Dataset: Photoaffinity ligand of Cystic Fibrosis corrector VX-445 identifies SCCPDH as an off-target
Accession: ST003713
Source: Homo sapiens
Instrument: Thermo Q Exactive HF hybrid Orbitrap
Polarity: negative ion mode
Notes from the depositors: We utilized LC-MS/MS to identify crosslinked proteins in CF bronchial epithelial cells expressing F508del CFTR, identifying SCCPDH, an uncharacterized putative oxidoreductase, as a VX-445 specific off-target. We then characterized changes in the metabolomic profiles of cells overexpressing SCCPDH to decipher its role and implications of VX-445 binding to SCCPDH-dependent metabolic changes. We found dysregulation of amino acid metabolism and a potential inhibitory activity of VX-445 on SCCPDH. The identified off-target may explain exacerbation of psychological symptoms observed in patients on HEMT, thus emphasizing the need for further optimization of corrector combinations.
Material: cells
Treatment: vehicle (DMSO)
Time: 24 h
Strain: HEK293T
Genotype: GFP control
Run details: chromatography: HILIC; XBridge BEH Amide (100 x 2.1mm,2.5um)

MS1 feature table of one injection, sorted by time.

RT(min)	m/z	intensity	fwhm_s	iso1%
0.02	232.764	1.9e5	1	-
0.02	234.761	1.1e5	2	-
0.02	230.766	1.0e5	2	-
0.02	207.918	1.2e5	4	-
0.02	98.907	1.1e5	2	-
0.02	224.908	7.9e4	2	-
0.02	100.905	5.2e4	3	-
0.02	100.904	4.0e4	3	-
0.03	307.856	5.7e4	3	-
0.03	163.928	3.3e4	4	-
0.03	732.623	2.7e4	4	-
0.03	353.849	8.5e4	3	-
0.03	554.719	7.4e4	4	-
0.03	476.776	3.8e4	5	-
0.03	147.941	3.4e4	5	-
0.03	144.943	1.0e5	5	-
0.03	335.862	7.2e4	3	-
0.03	308.864	6.9e4	3	-
0.03	328.827	6.4e4	3	-
0.03	484.789	5.6e4	4	-
0.03	628.720	4.5e4	3	-
0.04	482.789	2.4e5	3	-
0.04	326.830	2.0e5	3	-
0.04	192.928	7.4e4	1	-
0.04	189.931	7.1e4	5	-
0.04	340.854	4.1e4	4	-
0.04	334.863	1.4e5	3	-
0.04	480.794	4.7e4	3	-
0.04	147.938	3.7e4	5	-
0.05	486.766	1.0e5	8	-
0.05	384.846	2.6e4	8	-
0.07	83.025	5.8e4	1	-
0.07	131.036	2.7e4	2	-
0.07	145.051	2.6e4	2	-
0.07	92.025	2.4e4	2	-
0.15	106.041	1.1e5	1	-
0.23	106.040	2.2e5	1	-
0.27	106.041	1.8e5	1	-
0.37	116.928	2.2e5	8	-
0.39	164.835	3.9e4	58	-
0.39	160.841	1.3e5	58	-
0.43	162.838	1.2e5	59	-
0.45	106.041	1.5e5	2	-
0.53	106.041	7.7e4	1	-
0.59	106.041	7.5e4	3	-
0.59	173.926	2.8e4	54	-
0.63	106.041	1.2e5	2	-
0.65	116.928	2.5e5	36	-
0.66	117.928	3.2e4	70	-
0.70	106.041	1.5e5	2	-
0.77	106.041	1.1e5	2	-
0.83	106.041	2.4e5	1	-
0.85	132.867	2.6e5	6	-
0.87	106.040	2.1e5	1	-
0.87	83.025	2.5e4	1	-
0.89	106.041	1.2e5	1	-
0.93	106.041	1.4e5	2	-
0.98	106.041	1.1e5	2	-
1.04	106.041	1.6e5	2	-
1.06	132.867	2.5e5	7	-
1.06	106.040	1.6e5	1	-
1.11	132.867	2.5e5	4	-
1.13	106.040	1.5e5	1	-
1.13	144.964	2.5e4	4	-
1.16	490.281	2.4e4	6	-
1.18	115.920	4.8e4	66	-
1.18	589.063	5.1e4	3	28
1.19	485.069	1.2e5	3	16
1.19	603.115	2.8e4	4	42
1.19	557.109	2.5e4	4	-
1.19	365.024	2.7e4	19	-
1.20	489.278	7.9e4	6	-
1.20	403.066	7.1e4	4	-
1.20	825.110	3.5e4	3	55
1.20	447.092	3.2e4	3	-
1.20	248.973	2.7e4	4	-
1.20	376.052	5.4e4	4	31
1.21	473.283	6.1e4	4	42
1.21	330.046	4.0e4	4	-
1.21	171.831	2.4e4	1	-
1.21	195.999	1.8e5	2	-
1.21	106.041	1.3e5	1	-
1.21	165.040	9.6e4	4	-
1.21	421.227	7.0e4	4	22
1.21	208.098	2.5e4	4	-
1.22	239.060	1.0e5	4	-
1.22	98.949	5.1e4	4	-
1.22	223.028	4.8e4	4	-
1.22	136.862	3.4e4	2	-
1.22	307.195	3.2e4	4	-
1.22	465.304	2.4e4	3	-
1.22	313.079	5.4e4	4	-
1.22	553.251	4.7e4	6	35
1.22	294.182	4.5e4	2	-
1.22	171.831	2.5e4	1	-
1.22	309.175	8.0e4	2	-
1.22	279.164	5.6e4	4	-
1.22	297.243	5.2e4	3	-
1.22	321.211	4.0e4	4	-
1.22	269.212	2.7e4	4	-
